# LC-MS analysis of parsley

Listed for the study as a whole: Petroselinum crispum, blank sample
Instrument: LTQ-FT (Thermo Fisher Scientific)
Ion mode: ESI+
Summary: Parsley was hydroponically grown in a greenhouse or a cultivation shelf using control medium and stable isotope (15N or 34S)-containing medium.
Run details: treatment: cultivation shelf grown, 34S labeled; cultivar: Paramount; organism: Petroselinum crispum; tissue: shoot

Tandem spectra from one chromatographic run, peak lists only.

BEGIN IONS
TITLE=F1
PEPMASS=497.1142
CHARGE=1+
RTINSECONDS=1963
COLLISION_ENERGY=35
208.066 117
261.094 174
349.950 89
363.073 215
371.080 108
394.083 145
409.216 117
419.465 145
422.465 210
437.202 98
453.096 920
460.346 98
478.722 439
479.348 999
END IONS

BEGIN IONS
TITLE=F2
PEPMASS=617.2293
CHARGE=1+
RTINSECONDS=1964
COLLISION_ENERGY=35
425.181 412
463.835 798
466.423 432
508.926 742
514.585 412
519.169 490
527.217 406
551.356 955
557.012 387
566.109 437
585.386 759
598.949 999
599.614 460
608.074 691
END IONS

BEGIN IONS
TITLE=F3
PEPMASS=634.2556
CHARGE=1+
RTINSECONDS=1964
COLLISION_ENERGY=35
407.180 228
426.014 214
502.247 377
518.533 174
569.118 368
588.044 999
592.618 325
598.351 680
598.956 526
615.643 231
616.507 650
620.656 174
621.579 788
622.267 245
END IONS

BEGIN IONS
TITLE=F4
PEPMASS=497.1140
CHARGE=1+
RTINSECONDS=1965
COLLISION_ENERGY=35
175.045 145
251.174 180
295.996 102
317.311 96
320.167 96
363.081 252
364.866 96
377.408 133
421.382 103
432.025 89
443.240 140
478.145 96
479.218 999
481.551 133
END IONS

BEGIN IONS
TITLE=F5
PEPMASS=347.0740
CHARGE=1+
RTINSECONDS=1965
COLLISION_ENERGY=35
149.176 35
245.161 83
249.211 32
249.970 51
281.040 47
287.137 41
300.037 35
301.252 64
303.197 570
310.162 79
311.184 120
317.149 73
328.287 242
329.214 999
END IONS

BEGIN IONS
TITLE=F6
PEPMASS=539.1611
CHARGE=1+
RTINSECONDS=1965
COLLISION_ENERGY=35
226.089 158
272.128 448
272.928 286
290.167 612
291.175 999
377.016 192
384.670 112
434.314 134
453.398 165
494.552 210
495.363 273
520.429 245
521.264 358
531.412 158
END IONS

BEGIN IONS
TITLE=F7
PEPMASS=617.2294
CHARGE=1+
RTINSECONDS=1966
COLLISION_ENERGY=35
441.184 244
450.365 292
455.226 328
465.456 308
470.272 244
493.232 278
504.221 655
527.611 273
556.456 328
565.638 560
594.575 260
598.701 407
599.443 999
601.098 357
END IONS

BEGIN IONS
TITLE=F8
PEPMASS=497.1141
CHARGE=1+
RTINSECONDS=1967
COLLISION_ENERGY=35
221.247 166
230.987 305
243.967 265
368.405 222
419.113 352
435.179 193
443.299 305
451.341 370
453.052 526
469.313 165
474.482 305
478.475 699
479.310 999
488.121 250
END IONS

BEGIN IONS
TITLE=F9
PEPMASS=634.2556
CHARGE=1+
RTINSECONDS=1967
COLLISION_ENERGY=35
403.424 277
432.980 334
501.936 407
511.238 277
527.879 453
529.496 472
563.431 412
568.643 296
569.690 828
588.135 582
598.725 896
615.694 999
616.457 633
622.065 779
END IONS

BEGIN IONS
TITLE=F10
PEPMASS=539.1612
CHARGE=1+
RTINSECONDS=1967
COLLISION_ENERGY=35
168.201 135
194.172 160
229.178 183
247.110 153
272.210 151
273.195 666
290.111 999
291.233 304
363.321 352
377.251 288
495.355 636
520.251 277
521.359 760
530.347 169
END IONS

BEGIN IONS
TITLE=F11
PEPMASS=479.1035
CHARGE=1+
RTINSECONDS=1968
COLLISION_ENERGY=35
253.103 113
257.223 55
275.258 64
316.319 188
335.221 166
383.836 59
392.165 79
420.368 60
424.895 65
435.378 234
443.228 155
461.313 999
465.781 84
469.942 60
END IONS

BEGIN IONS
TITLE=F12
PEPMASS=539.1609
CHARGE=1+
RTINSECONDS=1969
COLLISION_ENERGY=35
290.075 756
291.078 999
346.029 151
377.316 194
418.881 244
453.105 532
478.017 118
478.926 117
495.028 427
501.541 250
520.077 159
521.739 184
525.562 121
526.683 166
END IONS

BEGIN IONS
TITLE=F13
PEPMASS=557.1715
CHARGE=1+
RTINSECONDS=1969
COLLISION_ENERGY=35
290.189 796
309.009 201
322.057 196
376.357 221
394.445 175
395.356 175
403.125 714
432.262 261
523.777 199
524.676 175
538.042 814
539.146 999
547.448 290
548.440 953
END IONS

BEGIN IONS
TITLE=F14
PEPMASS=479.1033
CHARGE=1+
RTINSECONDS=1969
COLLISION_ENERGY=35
316.174 71
320.945 85
328.002 73
331.221 181
339.260 54
347.177 101
355.272 65
392.982 94
404.387 91
435.175 358
435.924 58
443.042 128
460.726 443
461.331 999
END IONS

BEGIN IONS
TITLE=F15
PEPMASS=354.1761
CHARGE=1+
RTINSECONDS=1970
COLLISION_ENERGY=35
174.114 228
181.778 101
192.035 821
198.912 143
288.224 118
299.307 102
309.236 238
310.315 117
313.198 547
325.876 110
331.154 314
336.246 999
344.804 186
348.301 247
END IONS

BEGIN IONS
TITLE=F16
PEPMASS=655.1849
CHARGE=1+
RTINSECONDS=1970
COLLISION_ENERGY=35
303.167 44
363.298 151
430.852 36
445.523 41
475.179 36
479.126 81
489.021 56
525.231 188
567.271 999
594.978 39
609.268 71
610.971 63
636.508 124
637.435 316
END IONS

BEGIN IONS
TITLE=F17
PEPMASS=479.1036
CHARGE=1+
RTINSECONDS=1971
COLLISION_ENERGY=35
303.332 33
310.165 45
316.325 75
345.133 93
347.164 57
349.095 136
359.226 145
393.344 94
420.397 48
435.284 167
443.201 165
448.401 74
460.246 241
461.293 999
END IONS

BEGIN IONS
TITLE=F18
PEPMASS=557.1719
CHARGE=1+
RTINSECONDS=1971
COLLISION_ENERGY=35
314.253 189
362.825 191
395.371 274
452.315 178
475.119 210
479.318 513
492.043 228
512.205 200
513.182 357
520.537 515
538.366 999
539.394 651
541.677 575
548.088 402
END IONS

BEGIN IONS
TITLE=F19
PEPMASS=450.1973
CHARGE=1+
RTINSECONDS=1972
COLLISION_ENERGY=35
145.054 806
162.842 346
175.043 130
204.927 209
217.018 999
234.978 876
247.082 119
252.748 272
265.028 238
270.747 135
295.035 370
301.026 551
432.187 126
432.869 148
END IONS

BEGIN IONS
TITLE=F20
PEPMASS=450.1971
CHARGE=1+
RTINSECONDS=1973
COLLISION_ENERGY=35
144.975 911
162.925 365
204.997 265
217.146 709
229.024 111
235.036 999
247.089 206
252.314 115
252.928 219
265.019 251
270.906 176
295.063 321
300.923 461
433.017 221
END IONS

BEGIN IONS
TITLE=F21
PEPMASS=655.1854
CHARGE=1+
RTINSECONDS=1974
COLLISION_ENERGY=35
303.086 56
323.201 57
346.099 50
362.685 44
475.087 90
500.266 104
525.440 217
526.199 41
552.307 48
567.249 999
602.118 42
619.364 111
636.162 123
637.218 222
END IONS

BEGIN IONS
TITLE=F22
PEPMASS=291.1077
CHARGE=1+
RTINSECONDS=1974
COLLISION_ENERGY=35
83.915 119
126.009 221
126.993 292
168.015 191
168.996 170
204.128 180
205.089 134
211.078 67
213.125 142
229.092 122
231.028 425
245.217 74
272.242 280
273.065 999
END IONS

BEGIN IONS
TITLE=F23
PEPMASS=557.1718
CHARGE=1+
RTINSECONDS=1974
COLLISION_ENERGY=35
327.355 404
381.280 240
394.211 643
402.455 269
418.400 266
454.021 328
467.289 371
479.066 650
481.353 591
511.779 289
526.134 518
538.512 774
539.247 999
547.997 536
END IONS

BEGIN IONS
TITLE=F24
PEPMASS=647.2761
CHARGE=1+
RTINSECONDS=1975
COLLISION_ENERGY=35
341.341 470
371.326 316
373.158 298
377.083 357
430.178 357
449.437 403
467.350 274
471.318 999
492.888 506
500.933 336
503.817 295
533.282 434
580.429 336
638.039 398
END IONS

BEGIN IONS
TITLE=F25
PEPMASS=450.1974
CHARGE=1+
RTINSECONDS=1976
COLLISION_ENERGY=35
144.948 944
162.902 404
204.935 199
217.061 999
229.092 141
235.006 988
247.108 207
259.005 202
265.105 225
270.843 284
295.012 456
300.865 639
432.238 139
433.051 211
END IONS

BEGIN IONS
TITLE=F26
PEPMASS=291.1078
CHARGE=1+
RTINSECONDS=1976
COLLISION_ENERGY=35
83.916 122
125.999 232
126.982 244
168.198 142
169.061 199
187.159 70
189.082 112
205.138 136
229.225 70
231.018 521
245.229 81
263.314 86
272.016 195
273.056 999
END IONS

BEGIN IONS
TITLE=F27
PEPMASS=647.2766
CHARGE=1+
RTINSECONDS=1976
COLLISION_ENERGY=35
381.318 783
438.043 281
449.089 282
469.986 356
471.470 300
497.030 389
499.294 318
509.259 263
571.318 524
603.465 336
615.499 319
629.130 999
633.688 282
635.481 300
END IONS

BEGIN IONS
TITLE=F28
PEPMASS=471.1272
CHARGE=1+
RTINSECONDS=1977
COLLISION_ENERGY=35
254.996 99
298.035 114
307.991 114
338.983 843
342.349 121
347.103 239
347.966 190
355.351 175
372.741 87
379.869 135
417.229 157
427.151 433
452.306 231
453.316 999
END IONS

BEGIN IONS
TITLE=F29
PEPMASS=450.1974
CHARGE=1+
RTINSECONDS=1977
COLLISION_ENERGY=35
145.054 482
146.045 449
217.100 437
218.074 334
234.942 847
235.993 999
252.948 474
253.984 454
295.013 192
301.094 223
302.060 514
433.456 482
434.167 202
441.841 393
END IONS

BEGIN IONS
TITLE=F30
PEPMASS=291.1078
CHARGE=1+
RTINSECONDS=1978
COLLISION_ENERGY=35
83.873 67
84.896 112
125.960 176
126.915 297
167.988 128
169.075 186
188.962 116
204.143 98
205.042 257
213.003 112
231.023 291
245.004 149
263.119 86
273.021 999
END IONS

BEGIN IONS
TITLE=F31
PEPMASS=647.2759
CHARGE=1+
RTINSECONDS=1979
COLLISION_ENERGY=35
308.017 333
381.144 328
438.228 271
449.209 352
459.150 271
471.410 500
473.006 373
479.728 635
484.887 999
504.371 352
584.943 656
610.896 272
619.247 397
629.452 287
END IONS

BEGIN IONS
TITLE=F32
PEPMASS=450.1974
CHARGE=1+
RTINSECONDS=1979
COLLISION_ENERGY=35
145.041 616
146.060 586
162.996 303
164.092 258
217.167 510
218.154 573
234.868 636
235.993 999
253.017 660
253.862 520
300.813 596
301.924 392
432.973 500
441.688 546
END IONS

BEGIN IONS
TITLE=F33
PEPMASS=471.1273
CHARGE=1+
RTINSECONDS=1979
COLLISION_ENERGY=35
143.837 277
313.266 175
339.174 999
341.190 153
347.209 591
355.251 165
360.682 152
374.952 294
405.021 261
411.250 215
420.291 319
427.219 362
436.057 177
453.084 215
END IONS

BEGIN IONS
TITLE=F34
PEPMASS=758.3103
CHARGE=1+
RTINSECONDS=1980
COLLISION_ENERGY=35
414.265 141
448.201 132
449.231 95
450.178 318
501.313 999
513.491 95
570.316 140
596.890 113
597.690 95
629.478 241
669.600 132
722.242 95
739.666 98
740.605 339
END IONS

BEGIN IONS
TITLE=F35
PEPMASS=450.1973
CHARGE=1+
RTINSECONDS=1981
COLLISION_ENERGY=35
144.989 873
146.023 353
217.186 561
218.100 861
234.877 850
236.015 778
252.737 381
289.144 448
295.001 999
301.156 336
319.339 535
433.275 481
434.122 574
441.789 371
END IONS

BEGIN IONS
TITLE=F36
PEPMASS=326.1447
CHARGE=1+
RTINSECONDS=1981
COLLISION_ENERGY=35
104.916 25
230.908 84
231.945 138
233.014 22
248.921 51
250.062 74
251.035 32
269.124 37
270.222 49
273.914 203
291.113 304
291.955 999
298.362 21
308.708 26
END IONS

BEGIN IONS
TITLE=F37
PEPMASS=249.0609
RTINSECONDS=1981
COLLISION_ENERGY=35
104.878 31
114.969 36
116.969 15
126.871 433
144.982 55
173.009 178
175.089 18
182.898 16
193.054 30
203.193 16
204.072 18
221.108 26
231.021 999
239.825 17
END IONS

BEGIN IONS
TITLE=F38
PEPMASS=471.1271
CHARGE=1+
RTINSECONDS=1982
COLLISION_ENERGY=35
201.047 195
273.026 185
308.044 194
317.074 327
339.255 984
340.109 383
347.372 325
425.245 610
426.503 921
427.438 999
439.271 261
452.350 443
453.380 864
461.829 590
END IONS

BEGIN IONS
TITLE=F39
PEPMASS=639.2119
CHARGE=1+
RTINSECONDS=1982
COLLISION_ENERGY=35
228.893 278
329.143 220
331.128 931
340.303 201
432.277 249
476.192 749
501.402 220
547.484 377
586.906 234
588.866 347
602.701 360
603.608 231
620.327 290
621.284 999
END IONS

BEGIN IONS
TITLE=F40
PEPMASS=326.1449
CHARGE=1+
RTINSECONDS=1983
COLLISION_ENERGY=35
104.957 27
127.021 17
230.945 183
248.927 122
266.122 13
269.235 22
273.125 136
290.912 999
END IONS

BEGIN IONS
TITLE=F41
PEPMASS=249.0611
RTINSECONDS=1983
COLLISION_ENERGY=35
98.977 23
108.891 36
114.960 85
126.949 548
145.062 35
173.023 274
183.008 24
189.133 32
191.034 21
203.221 22
207.213 35
213.018 70
231.113 999
240.115 19
END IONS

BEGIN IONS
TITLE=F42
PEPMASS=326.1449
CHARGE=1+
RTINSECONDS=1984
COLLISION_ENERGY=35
104.899 20
230.981 139
232.018 111
249.087 69
250.092 49
251.015 30
269.123 26
270.256 72
273.055 60
274.005 124
290.992 512
291.923 999
295.185 29
309.338 27
END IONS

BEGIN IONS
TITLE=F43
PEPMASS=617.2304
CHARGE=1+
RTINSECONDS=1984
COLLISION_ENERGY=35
392.982 435
455.671 613
480.362 329
486.302 999
556.436 363
587.796 433
600.325 867
END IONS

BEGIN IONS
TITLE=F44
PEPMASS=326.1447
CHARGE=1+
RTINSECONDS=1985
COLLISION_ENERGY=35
104.902 24
126.936 15
231.030 178
248.919 114
266.116 14
269.254 27
273.112 141
290.887 999
END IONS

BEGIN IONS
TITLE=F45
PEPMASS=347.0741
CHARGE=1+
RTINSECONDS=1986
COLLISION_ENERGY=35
185.003 190
224.147 111
258.052 451
261.107 41
265.279 51
294.312 55
301.041 104
303.104 819
310.097 171
311.229 155
317.133 45
328.251 243
329.179 999
337.963 45
END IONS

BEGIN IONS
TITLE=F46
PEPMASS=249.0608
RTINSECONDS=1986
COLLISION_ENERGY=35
108.951 23
115.048 54
126.863 362
144.897 42
173.024 182
175.024 23
189.151 26
191.030 19
193.206 25
201.878 22
203.186 21
212.940 64
219.780 27
230.992 999
END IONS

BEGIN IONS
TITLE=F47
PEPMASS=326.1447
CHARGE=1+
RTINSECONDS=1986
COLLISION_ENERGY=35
104.904 38
230.991 152
232.051 140
248.950 54
250.011 86
251.017 40
269.129 34
270.239 69
273.022 42
274.071 173
291.091 529
291.965 999
295.204 22
309.211 29
END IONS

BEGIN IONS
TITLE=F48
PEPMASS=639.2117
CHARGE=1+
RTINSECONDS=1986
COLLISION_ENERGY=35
286.966 147
331.260 722
347.235 246
423.209 176
476.774 321
477.438 163
485.110 465
488.532 527
509.140 215
519.933 148
551.260 456
579.034 261
615.641 263
621.056 999
END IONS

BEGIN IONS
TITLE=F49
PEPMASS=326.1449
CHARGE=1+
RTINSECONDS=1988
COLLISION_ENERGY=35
104.894 25
127.015 17
231.042 176
249.120 90
266.157 14
268.301 13
269.279 35
273.012 141
290.891 999
END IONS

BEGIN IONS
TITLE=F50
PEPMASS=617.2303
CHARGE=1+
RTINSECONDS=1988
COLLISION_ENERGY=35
290.148 358
309.343 186
451.279 174
455.332 211
484.303 347
487.451 174
516.462 161
551.478 152
565.791 269
573.938 150
582.484 262
590.169 347
597.680 220
599.270 999
END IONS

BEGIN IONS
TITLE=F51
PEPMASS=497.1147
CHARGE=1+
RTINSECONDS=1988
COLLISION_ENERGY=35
208.154 96
236.788 68
335.217 117
344.052 90
390.663 91
394.024 79
422.122 278
432.343 291
453.102 230
459.393 130
477.762 113
479.100 999
487.718 179
488.427 113
END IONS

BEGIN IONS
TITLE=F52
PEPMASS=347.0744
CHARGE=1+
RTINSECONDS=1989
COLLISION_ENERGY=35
184.117 53
185.051 174
205.107 46
224.060 130
258.038 340
286.209 90
301.102 83
303.121 531
310.219 85
311.255 81
319.211 48
328.226 281
329.237 999
338.011 83
END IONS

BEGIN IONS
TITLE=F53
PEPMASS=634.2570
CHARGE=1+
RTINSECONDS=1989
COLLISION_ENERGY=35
309.133 64
339.292 50
364.133 120
458.208 76
472.359 71
473.035 71
501.865 71
560.362 148
567.956 999
588.241 407
599.460 197
616.169 113
616.990 267
625.671 86
END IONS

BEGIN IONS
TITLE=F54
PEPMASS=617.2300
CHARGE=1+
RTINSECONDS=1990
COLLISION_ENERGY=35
279.007 288
335.951 235
339.274 413
405.181 208
441.319 818
455.386 400
478.003 235
542.320 445
550.587 208
581.233 383
594.139 304
599.312 999
600.541 328
608.394 266
END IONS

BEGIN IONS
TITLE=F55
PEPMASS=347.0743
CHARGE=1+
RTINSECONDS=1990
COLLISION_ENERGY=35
108.844 33
183.986 98
185.080 152
224.059 221
258.130 412
287.137 42
300.212 43
301.225 59
302.199 58
303.127 436
310.095 104
311.224 135
328.229 355
329.205 999
END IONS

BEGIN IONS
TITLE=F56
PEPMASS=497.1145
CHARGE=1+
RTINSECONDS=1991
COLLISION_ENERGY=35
221.233 96
309.195 205
330.144 77
335.347 90
346.253 104
397.118 127
413.794 87
422.092 381
437.266 133
460.850 172
478.556 135
479.267 999
480.252 91
487.912 352
END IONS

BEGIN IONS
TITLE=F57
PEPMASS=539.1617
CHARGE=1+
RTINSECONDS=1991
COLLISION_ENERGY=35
177.207 254
179.993 242
213.204 245
246.219 352
272.315 325
290.215 406
291.064 806
362.340 999
363.252 271
376.247 326
452.952 511
520.385 403
521.441 969
530.793 388
END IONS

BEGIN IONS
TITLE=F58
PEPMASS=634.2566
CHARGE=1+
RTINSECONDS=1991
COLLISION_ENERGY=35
347.181 113
472.226 91
488.160 129
501.893 99
512.363 157
515.446 121
537.428 106
567.827 344
571.460 266
587.651 100
594.401 119
595.125 172
611.019 144
616.210 999
END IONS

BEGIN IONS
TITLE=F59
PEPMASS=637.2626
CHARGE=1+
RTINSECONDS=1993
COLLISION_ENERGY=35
188.098 366
205.083 999
421.335 11
449.101 13
457.504 14
461.158 19
481.403 13
482.558 28
483.350 29
492.574 11
523.123 13
546.530 11
565.201 75
619.276 13
END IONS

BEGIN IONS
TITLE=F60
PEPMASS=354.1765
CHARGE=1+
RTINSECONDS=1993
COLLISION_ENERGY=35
149.044 86
192.223 98
218.055 125
234.099 115
246.145 70
251.288 87
265.906 196
309.960 138
313.337 75
324.075 452
331.163 138
336.199 999
337.203 917
344.911 69
END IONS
